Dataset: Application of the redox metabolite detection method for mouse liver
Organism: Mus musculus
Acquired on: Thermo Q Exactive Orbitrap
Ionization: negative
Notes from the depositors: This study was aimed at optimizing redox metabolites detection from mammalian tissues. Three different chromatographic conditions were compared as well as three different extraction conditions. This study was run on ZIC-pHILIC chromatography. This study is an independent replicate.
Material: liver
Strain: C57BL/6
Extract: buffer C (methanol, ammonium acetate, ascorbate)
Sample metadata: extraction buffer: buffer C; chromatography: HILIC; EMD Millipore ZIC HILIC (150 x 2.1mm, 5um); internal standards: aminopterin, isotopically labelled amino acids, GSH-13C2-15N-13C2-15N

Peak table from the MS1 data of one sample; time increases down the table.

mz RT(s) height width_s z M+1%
397.118 148 1.3e5 4 1 18
170.082 148 1.2e5 7 - -
514.673 148 1.1e5 7 2 43
193.035 148 1.0e5 7 - -
229.156 148 7.4e4 6 - -
149.061 148 6.3e4 7 - -
500.657 148 6.2e4 7 2 36
345.208 148 4.6e4 21 - -
241.145 148 4.5e4 10 - -
214.109 148 4.5e4 6 - -
220.147 148 4.3e4 9 - -
473.145 148 4.2e4 6 - -
322.779 148 4.1e4 6 3 51
401.219 148 3.5e4 4 - -
387.203 148 3.5e4 4 - -
436.078 148 3.2e4 3 - -
487.650 148 3.1e4 4 - -
382.551 148 3.1e4 7 - -
384.596 148 3.0e4 4 - -
342.567 148 3.0e4 7 - -
349.203 148 2.8e4 6 - -
313.435 148 2.7e4 4 - -
255.160 148 2.6e4 19 - -
249.134 148 2.4e4 6 - -
592.219 148 2.2e4 4 - -
513.161 148 2.1e4 9 - -
379.213 149 2.1e4 7 - -
264.043 149 1.1e5 6 1 18
238.128 149 4.5e4 20 - -
94.993 149 4.3e4 34 - -
377.589 149 4.3e4 8 - -
261.124 149 3.9e4 6 - -
548.191 149 3.8e4 3 - -
238.064 149 3.6e4 18 - -
394.118 149 3.3e4 5 - -
173.118 149 3.1e4 27 - -
191.108 149 3.0e4 42 - -
96.970 149 3.0e4 24 - -
393.265 149 2.9e4 12 - -
485.634 149 2.8e4 7 - -
